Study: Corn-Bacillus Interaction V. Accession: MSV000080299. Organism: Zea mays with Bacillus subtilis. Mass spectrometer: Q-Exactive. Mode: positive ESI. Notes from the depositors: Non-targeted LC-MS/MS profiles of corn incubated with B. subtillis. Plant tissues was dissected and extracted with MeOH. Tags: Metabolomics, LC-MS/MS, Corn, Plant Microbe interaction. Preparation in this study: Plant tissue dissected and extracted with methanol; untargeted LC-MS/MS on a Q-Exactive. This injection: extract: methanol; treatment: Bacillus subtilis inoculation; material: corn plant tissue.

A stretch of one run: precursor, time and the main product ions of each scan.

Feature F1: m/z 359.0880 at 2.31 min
strong (>30%): 161.0961
medium (5-30%): 133.0648 162.0995 179.1066 180.1101 313.0811 314.0841 341.0771
weak (<5%): 85.0285 86.0965 97.0283 109.0296 119.0853 127.0404 145.0497 197.0784 197.1150 257.0919

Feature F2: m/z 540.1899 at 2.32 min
strong (>30%): 149.0597 177.0546 209.0808
medium (5-30%): 93.0335 106.0413 121.0647 125.0596 153.0910 181.0858 210.0842 223.0423
weak (<5%): 91.0542 93.0698 150.0630 167.0703 178.0579 182.0894 191.0702

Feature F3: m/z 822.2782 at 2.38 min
strong (>30%): 166.0498 196.0603 224.0553
medium (5-30%): 153.0544 181.0368 194.0447 197.0637 225.0618 226.0708 256.0812
weak (<5%): 137.0470 164.0343 167.0534 168.0657 238.0708 257.0847 447.3463

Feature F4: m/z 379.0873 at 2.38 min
strong (>30%): 95.0103 96.0182 97.0260 113.0208 125.0208 127.0365 141.0521 157.0471 169.0470
medium (5-30%): 83.0104 111.0418 114.0292 128.0444 139.0364 158.0550 186.0496 216.0267 379.0881

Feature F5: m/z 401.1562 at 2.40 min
strong (>30%): 167.0702 315.0854 330.1092 331.1138 383.1489 384.1521
medium (5-30%): 107.0491 127.0404 217.0858 263.1058 279.1011 291.1006 307.0957 316.0899 323.1269 343.1175 351.1226 368.1254

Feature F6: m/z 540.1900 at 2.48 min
strong (>30%): 149.0597 177.0546 181.0858 209.0808
medium (5-30%): 93.0335 106.0413 121.0647 125.0596 153.0910 210.0842
weak (<5%): 93.0699 150.0631 151.0754 167.0726 178.0585 182.0919 223.0423 447.3536

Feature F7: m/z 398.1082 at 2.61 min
strong (>30%): 177.0546 195.0651
medium (5-30%): 97.0283 145.0283 178.0582 196.0685
weak (<5%): 85.0292 101.0608 103.0400 111.0452 113.0246 123.0092 141.0201 143.0358 147.0674 169.0155 235.0988 237.1101

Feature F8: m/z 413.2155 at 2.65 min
strong (>30%): 251.1252 413.2213
medium (5-30%): 104.9923 252.1288 253.1423 289.1043 329.0977 397.1182
weak (<5%): 89.0605 105.0709 109.0293 133.0869 251.1006 327.0766 371.1141

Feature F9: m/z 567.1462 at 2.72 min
strong (>30%): 138.0549 166.0499
medium (5-30%): 110.0603 127.0390 167.0555 194.0449
weak (<5%): 122.0615 123.0455 137.0607 140.0696 167.0720 447.3515 517.2915

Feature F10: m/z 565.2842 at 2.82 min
strong (>30%): 331.2086 403.2300 565.2830
medium (5-30%): 166.0499 332.2120 404.2338
weak (<5%): 405.2354 493.2604

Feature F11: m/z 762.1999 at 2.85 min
strong (>30%): 403.0593 421.0697
medium (5-30%): 357.0544 385.0485 404.0616 405.0653 422.0738
weak (<5%): 147.0452 177.0565 374.0612 403.0111 421.0172 529.1023

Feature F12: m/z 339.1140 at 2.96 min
strong (>30%): 177.0545
medium (5-30%): 86.0964 97.0284 99.0440 109.0285 127.0390 145.0284 178.0580
weak (<5%): 81.0343 85.0291 117.0336 132.1033 137.0613 149.0962 167.1073 191.1090 209.1204 321.1014

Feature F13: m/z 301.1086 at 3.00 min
strong (>30%): 161.0597 301.1068
medium (5-30%): 105.0709 133.0662 137.0614 162.0656 226.0766 241.0980 242.1027 269.0846 270.1007 283.1115
weak (<5%): 91.0546 93.0703 95.0862 109.1022 119.0863 256.1222

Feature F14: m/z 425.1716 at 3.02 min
strong (>30%): 147.0441
medium (5-30%): 119.0504 120.0821 148.0472 149.0745 218.0813 232.9310 261.1266 263.1295 265.1400 295.1129 407.1707
weak (<5%): 115.0764 117.0916 232.0731 250.9420 263.1007 296.1186

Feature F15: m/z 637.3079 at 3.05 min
strong (>30%): 177.0547 551.3004 593.3137 594.3190 637.3023
medium (5-30%): 85.0294 120.0824 140.0696 145.0298 147.0457 161.0608 175.0410 204.1046 205.0488 305.0855 337.1125 389.2581 533.2994

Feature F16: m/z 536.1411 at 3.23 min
strong (>30%): 166.0500
medium (5-30%): 109.0287 149.0234 151.0410 167.0537 169.0519 194.0478 208.0638
weak (<5%): 81.0339 85.0291 110.0613 122.0611 123.0457 127.0402 149.0491 195.0533 447.3517

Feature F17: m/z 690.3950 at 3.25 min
strong (>30%): 117.0910 175.1329
medium (5-30%): 85.0293 109.0296 118.0955 127.0389 145.0511 233.1748 425.3111 447.3552
weak (<5%): 81.0341 89.0606 97.0294 105.0191 115.0761 176.1382 251.1874 426.3185

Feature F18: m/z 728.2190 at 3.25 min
strong (>30%): 147.0440 154.0498
medium (5-30%): 119.0505 136.0410 148.0495 178.0527 191.0733 207.0651 277.0697
weak (<5%): 127.0396 145.0668 155.0551 173.0620 205.0886 219.0684 447.3527

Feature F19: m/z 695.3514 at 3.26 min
strong (>30%): 609.3464 651.3568 652.3597 695.3489
medium (5-30%): 140.0701 185.0449 447.2933 475.2885 519.2552 520.2683 591.3478 610.3497
weak (<5%): 109.0289 177.0567 313.0091 361.0766 532.2512 653.3715

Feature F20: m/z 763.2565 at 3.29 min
strong (>30%): 147.0440 154.0498
medium (5-30%): 119.0491 136.0394 148.0495 155.0551 173.0619 178.0525 182.0445 191.0702 207.0656 277.0698
weak (<5%): 166.0522 205.0888 210.0430 219.0683 278.0779 323.0975

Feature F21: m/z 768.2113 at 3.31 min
strong (>30%): 200.0317 380.0948
medium (5-30%): 147.0454 185.0450 201.0369 205.0503 218.0455 379.0944 381.0986
weak (<5%): 157.0489 177.0575 231.0646 409.9137 506.0373 560.1628 612.1995 650.1818 729.0758

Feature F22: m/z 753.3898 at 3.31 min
strong (>30%): 753.3879
medium (5-30%): 177.0569 447.3002 691.4001
weak (<5%): 111.0818 147.0452 278.1985 447.2430 606.1577 639.4641 692.3994 693.3734

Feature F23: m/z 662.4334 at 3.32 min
strong (>30%): 117.0910 175.1329
medium (5-30%): 115.0753 118.0943 233.1747 447.3471 483.3528
weak (<5%): 85.0285 99.0805 101.0960 176.1363 234.1776 251.1848 291.2157 309.2264 448.3518 484.3562

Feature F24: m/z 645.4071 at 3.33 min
strong (>30%): 117.0910 175.1329
medium (5-30%): 127.0403 233.1779 447.3542 448.3558
weak (<5%): 85.0291 99.0810 115.0761 145.0514 147.0458 177.0569 307.0342 307.7147 336.1484 415.4232 533.9254 597.1288

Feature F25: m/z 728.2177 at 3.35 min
strong (>30%): 147.0440 154.0500
medium (5-30%): 119.0504 145.0661 148.0487 155.0538 177.0563 207.0672 277.0757
weak (<5%): 85.0291 136.0406 140.0699 166.0520 178.0520 182.0465 191.0722 428.4412 628.8725

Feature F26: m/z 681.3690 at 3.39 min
strong (>30%): 447.2933 519.3135 609.3458 681.3674
medium (5-30%): 448.2962 520.3176 610.3495
weak (<5%): 94.9411 147.0451 246.1486 422.7552 434.3727 505.2816 521.3236 564.6387

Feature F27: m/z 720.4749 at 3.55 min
strong (>30%): 117.0910 175.1328
medium (5-30%): 115.0753 118.0942 233.1745 447.3465 541.3943
weak (<5%): 99.0803 101.0961 140.0682 176.1363 234.1782 251.1850 291.2159 309.2278 367.2694 448.3492 542.3959

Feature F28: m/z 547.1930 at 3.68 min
strong (>30%): 147.0441 383.1560
medium (5-30%): 109.1019 119.0506 148.0491 167.0723 283.2097 353.1055 384.1537
weak (<5%): 85.0294 89.0604 107.0500 121.1020 135.1183 231.1036 301.2191 323.1290 368.1306

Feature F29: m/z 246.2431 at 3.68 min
strong (>30%): 124.0869 246.2426
medium (5-30%): 88.0758 125.0918 228.2359
weak (<5%): 106.0874 148.0884

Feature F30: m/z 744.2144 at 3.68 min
strong (>30%): 147.0440 166.0499
medium (5-30%): 119.0495 148.0473 167.0536 181.0494 194.0446
weak (<5%): 85.0293 95.0502 110.0610 122.0617 123.0439 138.0563 182.0560 195.0557 447.3567

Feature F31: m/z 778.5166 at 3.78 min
strong (>30%): 117.0910 175.1329
medium (5-30%): 115.0753 118.0956 147.0441 233.1747 447.3464
weak (<5%): 85.0293 99.0814 101.0971 176.1361 234.1817 251.1878 291.2174 448.3565 599.4489

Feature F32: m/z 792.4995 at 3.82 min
strong (>30%): 131.0703
medium (5-30%): 103.0754 117.0910 132.0753 189.1121 447.3479
weak (<5%): 89.0607 175.1328 247.1575

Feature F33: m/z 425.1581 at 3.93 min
strong (>30%): 101.0597 131.0491 161.0598 163.0754 177.0546 425.1581
medium (5-30%): 90.9774 107.0491 132.0538 145.0285 149.0616 203.0549 220.9381 232.9310 250.9426
weak (<5%): 123.1178 133.0662 164.0801

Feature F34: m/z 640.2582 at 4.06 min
strong (>30%): 147.0439 312.0502 351.1842 640.2576
medium (5-30%): 140.0693 201.0208 219.0323 222.0582 255.0321 268.0644 294.0432 330.0643 333.1791 346.0438 367.1641 369.2024 385.1781 511.2216

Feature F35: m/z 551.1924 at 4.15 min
strong (>30%): 147.0441 184.0738
medium (5-30%): 105.0709 119.0505 133.0870 148.0489 177.0564 307.0996 339.1292 387.1501
weak (<5%): 86.0971 95.0862 102.0680 104.1077 109.1022 172.0537 191.0717 447.3509

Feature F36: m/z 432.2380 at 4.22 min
strong (>30%): 105.0699 121.0648 363.1151
medium (5-30%): 106.0733 381.1333 386.1380
weak (<5%): 93.0709 119.0502 129.0558 147.0671 267.1251 345.1099 364.1255

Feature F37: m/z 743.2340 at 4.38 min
strong (>30%): 147.0441 167.0703 181.0495
medium (5-30%): 107.0491 119.0491 148.0473 201.0545 233.0810 261.0755 387.1439 388.1465 415.1389 416.1408
weak (<5%): 91.0543 168.0737 205.0859 229.0496 234.0854

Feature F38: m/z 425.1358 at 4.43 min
strong (>30%): 425.1360
medium (5-30%): 147.0440
weak (<5%): 90.9775 107.0500 119.0501 148.0485 167.0728 187.0771 220.9381 232.9313 239.0227 250.9413 257.0370

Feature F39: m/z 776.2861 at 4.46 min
strong (>30%): 147.0442 177.0547 383.1494
medium (5-30%): 119.0500 145.0194 145.0284 167.0727 178.0597 229.0885 231.1050 291.1032 323.1288 351.1298 368.1339 384.1586
weak (<5%): 148.0489 263.1085 371.1157

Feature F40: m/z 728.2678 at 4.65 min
strong (>30%): 147.0441 245.0807 383.1488
medium (5-30%): 107.0502 119.0494 148.0474 167.0704 231.1054 246.0837 367.1176 368.1322 384.1539 399.1437
weak (<5%): 181.0506 307.0966 339.1268 351.1252 400.1538

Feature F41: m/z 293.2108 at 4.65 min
strong (>30%): 81.0708 95.0855 99.0803 151.1118 277.2160 293.2149
medium (5-30%): 90.9769 93.0698 95.0492 105.0708 107.0858 109.1012 119.0857 121.1026 133.1026 161.1349 163.1139 275.2001

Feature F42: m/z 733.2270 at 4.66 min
strong (>30%): 147.0443 569.1791 570.1821
medium (5-30%): 140.0699 177.0567 179.8405 184.0748 279.1117 354.7027 616.9890 686.1275

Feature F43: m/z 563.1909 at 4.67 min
strong (>30%): 147.0440 245.0809
medium (5-30%): 89.0603 119.0505 148.0496 167.0723 246.0880 339.1263 367.1247 381.1412
weak (<5%): 181.0513 191.0724 213.0574 307.0985 351.3782 384.1241 399.1497 453.2989

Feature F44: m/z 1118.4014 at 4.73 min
strong (>30%): 147.0440 245.0807
medium (5-30%): 91.0542 119.0491 148.0474 167.0704 181.0491 246.0842 307.1014 339.1221 367.1168 399.1440 400.1474 417.1540 563.1918
weak (<5%): 279.1044 368.1223 564.1935

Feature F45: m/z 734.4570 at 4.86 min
strong (>30%): 147.0442 177.0555 184.0737 318.3008 319.3038 437.1929 438.1979
medium (5-30%): 89.0603 117.0923 119.0506 133.0869 177.1138 178.0603 282.2817 301.2971 320.3122
weak (<5%): 124.0817 219.0687

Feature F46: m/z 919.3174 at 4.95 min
strong (>30%): 147.0441
medium (5-30%): 105.0707 119.0494 133.0663 148.0497 161.0601 167.0703 177.0572 191.0706 193.0887 207.0681 321.1174 349.1127 351.1296 381.1334 382.1448
weak (<5%): 91.0548 447.3552

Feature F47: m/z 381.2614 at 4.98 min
strong (>30%): 381.2612
weak (<5%): 147.0458 209.1186 253.1989

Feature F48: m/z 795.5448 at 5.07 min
strong (>30%): 795.5449
weak (<5%): 95.0862 184.0760

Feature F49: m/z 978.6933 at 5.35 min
strong (>30%): 131.0703
medium (5-30%): 103.0753 117.0910 132.0736 175.1329 189.1121 447.3466
weak (<5%): 115.0754

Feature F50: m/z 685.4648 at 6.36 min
strong (>30%): 685.4650
weak (<5%): 81.0707 87.0440 89.0597 95.0865 102.0676 115.0766 117.0911 124.0821 133.0859 146.0954 157.1245 177.1143 447.3558 575.5134

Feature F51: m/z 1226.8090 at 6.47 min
strong (>30%): 259.1689
medium (5-30%): 203.1065 219.1745 259.1432 260.1723
weak (<5%): 83.0498 219.1050

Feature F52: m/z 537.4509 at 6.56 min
strong (>30%): 281.2945 282.2834 537.4491
medium (5-30%): 282.2489 283.2817 299.3053 300.3121
weak (<5%): 83.0863 95.0860

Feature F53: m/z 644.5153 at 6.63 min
strong (>30%): 213.0758
medium (5-30%): 139.0753 149.0599 167.0704 185.0808 195.0652 214.0792 231.0865
weak (<5%): 89.0597 121.0647 123.0805 169.0859 177.0547 343.2116 391.2815 447.3471

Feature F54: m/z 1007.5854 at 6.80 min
strong (>30%): 939.6013 940.6042
medium (5-30%): 405.1441 659.3748 660.3715 683.3635 684.3749 941.6085
weak (<5%): 81.0705 85.0290 91.0397 97.0292 347.1016 421.1385 497.3119 521.3143 777.5676

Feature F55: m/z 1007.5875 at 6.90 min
strong (>30%): 939.6012 940.6054
medium (5-30%): 85.0292 97.0294 323.0970 405.1365 521.3179 659.3573 660.3676 683.3618 684.3623 941.6031
weak (<5%): 91.0395 127.0401 347.1003 421.1387 497.3159
